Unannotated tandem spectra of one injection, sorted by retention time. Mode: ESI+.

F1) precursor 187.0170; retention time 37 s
96.030; 41 | 96.036; 38 | 100.042; 34 | 100.048; 41 | 102.123; 100 | 103.062; 39 | 103.127; 45 | 107.039; 59 | 110.017; 39 | 112.044; 39 | 116.971; 46 | 119.055; 69 | 147.113; 45 | 161.046; 38

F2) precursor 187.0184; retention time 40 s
96.036; 39 | 96.042; 40 | 97.016; 60 | 97.022; 100 | 97.028; 82 | 98.070; 39 | 98.076; 48 | 99.053; 40 | 99.060; 43 | 100.073; 43 | 102.117; 78 | 102.123; 88 | 102.130; 46 | 114.090; 51 | 114.097; 37 | 121.024; 48 | 121.031; 49 | 128.997; 43

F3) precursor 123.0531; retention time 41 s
110.971; 100

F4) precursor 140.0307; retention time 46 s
96.011; 61 | 96.018; 100 | 96.024; 56 | 125.138; 44

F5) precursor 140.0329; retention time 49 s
95.031; 64 | 95.037; 100 | 95.043; 68 | 112.031; 40 | 112.038; 72 | 112.044; 56 | 125.110; 48

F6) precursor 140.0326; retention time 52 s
112.031; 62 | 112.038; 100 | 112.044; 66

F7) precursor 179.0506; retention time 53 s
97.022; 65 | 97.028; 89 | 97.035; 59 | 98.977; 68 | 98.984; 84 | 98.990; 49 | 104.038; 76 | 104.045; 84 | 105.058; 78 | 105.064; 100 | 105.071; 54 | 122.039; 62 | 132.037; 84 | 132.044; 68 | 134.044; 54 | 135.046; 51 | 135.053; 81 | 135.061; 59

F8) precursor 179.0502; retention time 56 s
95.012; 62 | 95.018; 81 | 95.093; 59 | 97.028; 84 | 97.035; 69 | 97.956; 75 | 97.963; 100 | 104.045; 62 | 131.083; 81 | 141.030; 75 | 141.037; 100 | 141.045; 59 | 142.065; 84 | 142.072; 97 | 156.017; 72 | 156.025; 62 | 166.041; 81 | 166.049; 91

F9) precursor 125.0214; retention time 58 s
125.096; 100

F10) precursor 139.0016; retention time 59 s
97.022; 26 | 97.028; 80 | 97.035; 100 | 97.041; 51

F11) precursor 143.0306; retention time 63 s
125.018; 100 | 126.028; 54

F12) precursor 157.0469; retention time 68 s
98.057; 39 | 100.067; 50 | 100.073; 100 | 100.080; 89 | 100.086; 46 | 101.016; 46 | 101.022; 57 | 111.977; 39 | 111.984; 93 | 111.990; 93 | 111.997; 39 | 120.048; 39 | 120.055; 75 | 120.061; 57

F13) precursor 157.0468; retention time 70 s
96.935; 59 | 96.941; 100 | 96.947; 83 | 96.953; 83 | 96.960; 79 | 98.971; 83 | 98.977; 62 | 100.067; 97 | 100.073; 76 | 112.031; 59 | 112.038; 83 | 112.044; 55 | 136.029; 66 | 136.037; 59 | 139.998; 86 | 140.006; 86 | 150.989; 86 | 150.997; 83

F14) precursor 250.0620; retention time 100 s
96.042; 32 | 96.049; 31 | 104.058; 41 | 104.064; 38 | 107.039; 60 | 107.046; 100 | 107.053; 75 | 107.059; 30 | 116.957; 28 | 116.964; 26 | 119.048; 30 | 132.073; 34 | 132.081; 43 | 132.088; 28 | 139.038; 38 | 139.046; 38 | 144.047; 27 | 158.990; 27

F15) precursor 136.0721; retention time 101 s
125.153; 100

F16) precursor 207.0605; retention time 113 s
102.027; 36 | 102.046; 38 | 103.056; 70 | 105.025; 42 | 105.051; 100 | 106.010; 36 | 107.053; 49 | 113.021; 45 | 115.049; 56 | 123.044; 38 | 133.024; 38 | 141.052; 48 | 143.051; 39 | 147.035; 47 | 149.060; 82 | 161.062; 57 | 164.026; 35 | 189.012; 62

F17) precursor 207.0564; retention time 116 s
95.043; 53 | 95.049; 59 | 97.060; 39 | 97.066; 42 | 103.037; 100 | 109.066; 42 | 117.040; 43 | 117.053; 52 | 118.038; 67 | 120.068; 42 | 121.066; 54 | 121.094; 42 | 123.037; 55 | 131.090; 39 | 132.073; 45 | 133.017; 37 | 143.035; 63 | 149.060; 63

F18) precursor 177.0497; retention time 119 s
95.000; 29 | 95.006; 39 | 95.037; 32 | 95.043; 46 | 95.049; 32 | 97.969; 33 | 97.975; 29 | 100.073; 38 | 105.058; 43 | 105.064; 30 | 119.027; 38 | 119.034; 45 | 119.041; 79 | 119.048; 100 | 119.055; 61 | 133.024; 39 | 147.035; 37 | 163.003; 32

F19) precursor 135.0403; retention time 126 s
125.096; 100

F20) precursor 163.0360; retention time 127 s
104.038; 35 | 105.064; 100 | 111.052; 86 | 120.075; 60 | 131.039; 67 | 155.882; 28 | 155.898; 19

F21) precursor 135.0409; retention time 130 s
120.556; 50 | 120.563; 100 | 120.570; 83

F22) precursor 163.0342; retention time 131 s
97.053; 31 | 97.060; 76 | 97.066; 79 | 97.072; 34 | 103.049; 83 | 121.031; 55 | 121.059; 86 | 134.037; 100

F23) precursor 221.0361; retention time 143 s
95.055; 19 | 101.016; 18 | 102.014; 21 | 104.993; 20 | 107.053; 36 | 108.040; 34 | 109.066; 29 | 110.063; 37 | 119.041; 40 | 119.082; 22 | 130.059; 25 | 133.061; 23 | 135.090; 36 | 146.074; 21 | 149.068; 20 | 161.038; 21 | 161.103; 100 | 178.009; 21

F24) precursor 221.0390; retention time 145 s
107.033; 19 | 107.039; 19 | 119.034; 20 | 119.041; 41 | 119.048; 48 | 119.055; 32 | 120.041; 19 | 120.075; 20 | 120.082; 23 | 125.053; 23 | 131.068; 33 | 131.075; 31 | 147.051; 19 | 161.087; 31 | 161.095; 81 | 161.103; 100 | 161.111; 71 | 161.119; 29

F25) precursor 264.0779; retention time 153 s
95.049; 66 | 95.055; 86 | 95.062; 68 | 95.068; 38 | 107.046; 87 | 107.085; 68 | 109.026; 71 | 119.041; 41 | 119.082; 100 | 121.073; 53 | 128.061; 57 | 129.069; 41 | 130.074; 43 | 159.078; 44 | 159.118; 60 | 173.095; 40 | 189.055; 77 | 190.052; 45

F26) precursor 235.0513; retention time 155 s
95.037; 32 | 95.043; 38 | 95.049; 33 | 99.041; 35 | 107.039; 100 | 108.034; 39 | 110.070; 55 | 115.049; 53 | 123.044; 41 | 125.010; 32 | 128.997; 52 | 129.069; 32 | 134.059; 38 | 136.081; 84 | 147.043; 30 | 161.030; 35 | 171.037; 67 | 189.055; 41

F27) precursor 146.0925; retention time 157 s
117.047; 45 | 117.053; 100 | 117.060; 86 | 117.067; 36 | 125.152; 36

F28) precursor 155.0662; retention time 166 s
97.988; 72 | 97.994; 72 | 98.000; 36 | 108.973; 32 | 128.918; 40 | 128.925; 96 | 128.932; 100 | 128.939; 52

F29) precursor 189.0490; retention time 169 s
99.078; 39 | 99.085; 39 | 102.123; 41 | 103.056; 82 | 105.071; 33 | 107.046; 26 | 109.026; 32 | 115.042; 51 | 118.038; 90 | 119.048; 46 | 120.041; 27 | 123.079; 35 | 131.046; 100 | 135.046; 57 | 147.035; 96 | 174.007; 32

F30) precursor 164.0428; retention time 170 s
103.049; 100 | 107.033; 77 | 109.073; 35

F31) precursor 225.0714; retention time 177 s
95.074; 42 | 95.080; 82 | 95.086; 81 | 95.093; 40 | 103.049; 82 | 105.071; 31 | 107.046; 30 | 108.054; 32 | 118.038; 26 | 119.048; 100 | 120.054; 58 | 121.066; 46 | 123.072; 24 | 131.046; 59 | 135.046; 69 | 136.044; 80 | 146.028; 44 | 152.045; 26

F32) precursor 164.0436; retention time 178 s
103.075; 66 | 104.038; 66 | 109.026; 76 | 114.077; 100 | 115.056; 53 | 120.075; 45 | 155.882; 32

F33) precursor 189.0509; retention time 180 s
103.056; 50 | 104.064; 50 | 109.099; 44 | 115.049; 75 | 115.056; 100 | 115.062; 76 | 119.048; 53 | 119.055; 44 | 129.062; 46 | 134.044; 82 | 134.051; 71 | 146.028; 68 | 146.036; 63 | 147.035; 46 | 147.043; 53 | 147.074; 50 | 147.082; 44 | 148.046; 44

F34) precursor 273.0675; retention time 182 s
95.074; 41 | 95.080; 75 | 95.086; 59 | 98.057; 27 | 101.054; 29 | 101.061; 29 | 102.123; 30 | 103.056; 100 | 105.071; 87 | 107.053; 40 | 109.066; 28 | 123.079; 32 | 126.049; 96 | 133.046; 68 | 141.060; 33 | 151.075; 38 | 157.058; 32 | 207.051; 46

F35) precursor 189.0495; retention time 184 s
97.060; 46 | 97.066; 34 | 104.058; 76 | 107.066; 51 | 107.079; 52 | 116.052; 100 | 119.048; 51 | 123.065; 39 | 131.039; 34 | 132.066; 37 | 133.061; 87 | 146.028; 43 | 147.028; 46 | 148.046; 55 | 149.021; 39 | 163.019; 37

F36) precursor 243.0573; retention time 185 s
102.123; 84 | 103.056; 35 | 105.071; 31 | 107.046; 31 | 120.054; 51 | 121.066; 49 | 123.044; 41 | 123.086; 46 | 131.046; 100 | 135.038; 55 | 136.044; 36 | 146.028; 61 | 147.035; 39 | 164.042; 49 | 165.052; 37 | 177.053; 35 | 207.061; 89

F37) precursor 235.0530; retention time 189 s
95.074; 27 | 95.080; 35 | 95.086; 29 | 103.049; 29 | 105.064; 33 | 107.053; 22 | 128.925; 21 | 135.031; 32 | 135.075; 54 | 146.028; 28 | 148.046; 27 | 150.054; 26 | 163.067; 100 | 171.037; 61 | 173.062; 36 | 189.047; 59 | 191.060; 95 | 218.088; 24

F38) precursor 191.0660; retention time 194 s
95.006; 28 | 102.046; 29 | 103.049; 57 | 105.038; 29 | 105.064; 70 | 109.053; 24 | 115.049; 34 | 117.060; 40 | 118.066; 40 | 119.082; 23 | 120.061; 41 | 130.038; 25 | 134.037; 31 | 135.038; 23 | 137.024; 32 | 147.043; 100 | 149.052; 25 | 150.023; 32

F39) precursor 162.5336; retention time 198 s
103.049; 100 | 105.058; 32 | 113.014; 55 | 115.049; 38 | 119.041; 55 | 133.024; 55

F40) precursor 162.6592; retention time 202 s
101.067; 30 | 101.073; 54 | 101.080; 46 | 103.049; 100 | 109.059; 54 | 115.049; 59 | 135.031; 76

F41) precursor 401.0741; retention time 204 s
113.095; 22 | 151.091; 21 | 179.087; 32 | 181.056; 23 | 185.068; 22 | 189.047; 51 | 193.050; 27 | 203.068; 33 | 205.009; 22 | 207.061; 100 | 208.067; 32 | 212.099; 20 | 221.081; 20 | 227.089; 28 | 276.997; 21 | 279.147; 25 | 295.050; 27 | 309.045; 37

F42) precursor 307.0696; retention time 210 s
97.022; 22 | 97.028; 25 | 102.123; 22 | 107.079; 19 | 129.069; 24 | 131.083; 37 | 145.094; 24 | 151.028; 18 | 151.067; 20 | 170.059; 18 | 179.036; 31 | 187.044; 19 | 189.047; 100 | 191.078; 29 | 203.213; 19 | 205.046; 28 | 207.051; 39 | 212.034; 26

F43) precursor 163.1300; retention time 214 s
100.067; 71 | 100.073; 79 | 100.080; 47 | 103.056; 100 | 105.071; 71 | 115.049; 53 | 118.073; 71 | 146.067; 74

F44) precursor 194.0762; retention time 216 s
98.038; 17 | 105.045; 18 | 107.046; 19 | 108.034; 19 | 120.048; 15 | 120.075; 19 | 121.080; 16 | 122.032; 100 | 128.061; 18 | 132.081; 18 | 133.068; 19 | 134.059; 24 | 135.112; 16 | 146.028; 17 | 147.028; 27 | 148.046; 25 | 149.021; 20 | 150.031; 18

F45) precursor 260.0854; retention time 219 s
109.059; 68 | 109.066; 100 | 109.073; 68 | 109.086; 52 | 109.093; 82 | 109.099; 98 | 109.106; 58 | 118.964; 60 | 121.052; 58 | 121.059; 76 | 123.072; 81 | 123.079; 69 | 136.022; 55 | 136.029; 74 | 136.126; 58 | 153.088; 53 | 206.047; 58 | 226.161; 55

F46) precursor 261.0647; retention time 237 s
107.046; 40 | 109.033; 32 | 121.066; 61 | 127.035; 35 | 130.081; 35 | 131.046; 71 | 135.112; 56 | 148.046; 59 | 149.060; 100 | 163.076; 54 | 164.034; 33 | 164.075; 39 | 176.091; 35 | 177.002; 40 | 179.061; 84 | 221.071; 33 | 222.073; 34

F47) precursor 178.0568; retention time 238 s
103.056; 100 | 117.067; 67 | 117.088; 42 | 123.072; 56 | 128.061; 64 | 131.068; 56 | 135.031; 40 | 144.047; 64

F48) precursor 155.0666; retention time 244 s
130.676; 21 | 130.683; 26 | 134.574; 35 | 134.581; 88 | 134.589; 100 | 134.596; 58 | 134.603; 21

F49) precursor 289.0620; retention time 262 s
95.080; 27 | 95.086; 37 | 164.034; 38 | 164.042; 39 | 167.074; 24 | 189.029; 27 | 189.038; 71 | 189.047; 100 | 189.055; 77 | 189.064; 37 | 190.043; 57 | 190.052; 74 | 190.061; 41 | 191.052; 24 | 191.060; 30 | 199.043; 31 | 207.061; 29 | 207.070; 26

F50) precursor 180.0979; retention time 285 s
102.130; 42 | 102.142; 39 | 105.045; 27 | 107.026; 32 | 110.017; 46 | 121.052; 24 | 132.030; 39 | 133.024; 100 | 148.069; 64 | 149.083; 39

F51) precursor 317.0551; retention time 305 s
102.123; 97 | 125.089; 32 | 138.044; 29 | 147.035; 36 | 151.044; 52 | 152.107; 29 | 161.054; 43 | 168.085; 46 | 172.044; 69 | 189.047; 64 | 195.031; 33 | 197.094; 31 | 203.068; 56 | 207.061; 100 | 234.110; 29 | 241.109; 30 | 250.096; 40 | 283.087; 29

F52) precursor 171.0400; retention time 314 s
104.038; 91 | 109.106; 66 | 114.084; 100 | 150.031; 97

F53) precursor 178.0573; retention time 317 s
103.049; 100 | 105.071; 96 | 119.013; 60 | 145.063; 33 | 145.078; 22 | 155.946; 22

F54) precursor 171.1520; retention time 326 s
103.043; 72 | 103.049; 100 | 103.056; 64 | 115.035; 41 | 115.042; 85 | 115.049; 82 | 115.056; 36

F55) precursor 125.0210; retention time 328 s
111.025; 100

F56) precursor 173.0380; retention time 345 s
101.016; 28 | 101.022; 26 | 108.047; 40 | 111.085; 36 | 115.049; 96 | 116.052; 100

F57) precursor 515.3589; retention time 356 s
189.055; 48 | 189.082; 30 | 191.060; 76 | 205.037; 35 | 207.061; 80 | 208.067; 39 | 221.090; 28 | 235.043; 52 | 249.063; 100 | 254.039; 39 | 263.107; 35 | 369.096; 38 | 370.147; 32 | 377.095; 61 | 379.108; 39 | 411.657; 100 | 411.683; 82 | 411.760; 63

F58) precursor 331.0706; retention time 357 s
97.066; 29 | 143.918; 28 | 183.112; 30 | 185.051; 36 | 189.029; 44 | 189.038; 82 | 189.047; 100 | 189.055; 70 | 189.064; 40 | 202.996; 28 | 207.033; 30 | 217.029; 28 | 217.039; 36 | 217.067; 34 | 217.076; 30 | 229.084; 43 | 229.093; 32 | 256.077; 30

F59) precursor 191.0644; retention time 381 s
103.056; 100 | 105.071; 56 | 106.069; 15 | 115.049; 49 | 120.054; 44 | 146.028; 65 | 146.059; 22 | 147.035; 75 | 148.031; 16 | 149.029; 15 | 161.022; 22 | 161.054; 15 | 174.015; 15 | 178.026; 16

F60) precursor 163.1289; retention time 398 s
116.046; 78 | 116.052; 100 | 116.059; 59

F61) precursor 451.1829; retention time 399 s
102.123; 17 | 163.124; 26 | 181.047; 17 | 182.048; 18 | 185.103; 46 | 186.107; 18 | 189.047; 100 | 191.060; 31 | 201.055; 30 | 207.061; 27 | 207.097; 20 | 247.052; 28 | 255.103; 25 | 257.034; 40 | 377.095; 25 | 411.657; 46 | 411.683; 50 | 411.760; 31

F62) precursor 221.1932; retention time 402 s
103.049; 42 | 105.032; 22 | 115.049; 51 | 119.034; 23 | 119.075; 23 | 120.054; 100 | 121.059; 43 | 131.046; 24 | 134.066; 24 | 135.038; 66 | 146.028; 60 | 148.054; 25 | 163.035; 43 | 171.037; 40 | 178.052; 62 | 207.015; 26

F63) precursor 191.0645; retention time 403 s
103.049; 26 | 107.046; 12 | 115.049; 28 | 118.052; 13 | 119.048; 26 | 120.061; 16 | 122.067; 15 | 132.044; 13 | 135.038; 13 | 146.028; 30 | 147.035; 100 | 148.046; 26 | 149.029; 13 | 163.067; 13 | 171.054; 12 | 189.020; 12

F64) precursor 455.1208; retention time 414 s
102.123; 79 | 185.129; 27 | 189.047; 33 | 191.069; 35 | 201.046; 23 | 207.061; 64 | 299.078; 24 | 312.864; 32 | 333.098; 33 | 349.132; 31 | 359.075; 27 | 369.084; 59 | 377.082; 100 | 378.107; 30 | 405.099; 24 | 411.657; 38 | 411.683; 68 | 411.760; 50

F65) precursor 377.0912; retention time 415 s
109.026; 69 | 109.033; 63 | 112.085; 69 | 112.091; 51 | 145.094; 59 | 175.123; 51 | 181.090; 63 | 181.098; 64 | 189.047; 53 | 189.055; 58 | 207.042; 59 | 207.051; 100 | 207.061; 76 | 217.067; 54 | 217.076; 58 | 235.043; 73 | 295.072; 69 | 295.083; 71

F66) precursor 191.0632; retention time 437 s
103.056; 47 | 105.045; 28 | 105.064; 45 | 107.046; 36 | 107.079; 26 | 115.042; 39 | 118.031; 23 | 120.054; 45 | 131.075; 20 | 143.043; 17 | 146.036; 100 | 147.043; 46 | 148.038; 26 | 148.975; 16 | 149.021; 29 | 163.075; 27

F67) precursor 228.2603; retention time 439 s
97.028; 13 | 103.037; 19 | 105.032; 48 | 105.071; 22 | 106.921; 13 | 107.085; 13 | 109.059; 19 | 119.082; 15 | 128.961; 18 | 129.965; 13 | 133.090; 16 | 139.998; 23 | 149.029; 10 | 153.064; 12 | 209.094; 11 | 228.258; 100

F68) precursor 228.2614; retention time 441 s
100.067; 77 | 100.073; 88 | 107.079; 90 | 107.085; 98 | 110.070; 75 | 112.927; 73 | 112.933; 73 | 115.042; 100 | 115.049; 83 | 116.964; 67 | 116.971; 88 | 119.089; 65 | 130.937; 70 | 130.944; 83 | 143.051; 70 | 155.074; 75 | 155.082; 88 | 181.064; 70

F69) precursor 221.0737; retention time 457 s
95.037; 23 | 103.049; 31 | 105.025; 23 | 105.064; 100 | 107.046; 22 | 115.056; 23 | 116.059; 22 | 119.041; 56 | 120.054; 42 | 133.060; 24 | 135.046; 21 | 146.028; 29 | 147.035; 23 | 148.046; 32 | 159.030; 25 | 163.035; 60 | 163.075; 60 | 190.052; 28

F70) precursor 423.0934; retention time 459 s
191.034; 27 | 191.043; 30 | 191.052; 28 | 191.060; 28 | 191.069; 21 | 349.084; 31 | 349.096; 39 | 349.108; 30 | 359.075; 23 | 363.069; 23 | 377.070; 50 | 377.082; 92 | 377.095; 100 | 377.107; 70 | 377.119; 36 | 411.657; 35 | 411.683; 35 | 411.760; 32

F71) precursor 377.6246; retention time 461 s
132.081; 22 | 143.028; 27 | 145.094; 24 | 149.091; 23 | 151.075; 20 | 157.050; 24 | 189.047; 18 | 191.069; 34 | 198.005; 20 | 207.060; 44 | 217.039; 20 | 237.034; 28 | 239.072; 18 | 247.012; 20 | 250.086; 26 | 306.082; 27 | 331.038; 20 | 349.096; 100

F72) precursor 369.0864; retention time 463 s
171.079; 29 | 191.052; 29 | 191.060; 37 | 234.061; 26 | 234.071; 29 | 257.044; 31 | 257.054; 51 | 257.064; 85 | 257.074; 100 | 257.085; 84 | 257.095; 53 | 257.105; 42 | 257.115; 29 | 323.079; 26 | 323.090; 37 | 323.102; 40 | 323.113; 33 | 342.095; 27

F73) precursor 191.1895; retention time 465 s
105.038; 28 | 105.071; 36 | 115.049; 73 | 118.038; 30 | 120.054; 100 | 122.032; 15 | 133.024; 14 | 135.075; 17 | 145.025; 21 | 146.028; 47 | 147.043; 52 | 171.037; 33 | 189.047; 34

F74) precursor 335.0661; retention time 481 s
95.080; 23 | 95.086; 20 | 111.072; 18 | 123.051; 23 | 127.960; 18 | 143.043; 18 | 148.054; 15 | 154.924; 26 | 173.120; 23 | 175.005; 18 | 176.032; 23 | 177.121; 23 | 201.037; 16 | 203.068; 22 | 207.060; 100 | 218.050; 23 | 227.175; 26 | 249.173; 24

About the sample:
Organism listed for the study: Fungi
Instrument: micrOTOF
Preparation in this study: Crude extracts of fungal pure cultures analysed by UPLC-HR-ESI-MS/MS on a micrOTOF instrument.
Method: UPLC-HR-ESI-MS/MS micrOTOF
Setting: root endosphere of plants, Europe
Material: crude extract of pure culture
Project: Metabolomics-based chemotaxonomy of root endophytic fungi - UPLC-HR-ESI-MS/MS dataset
Keywords: Endophytes, Fungi
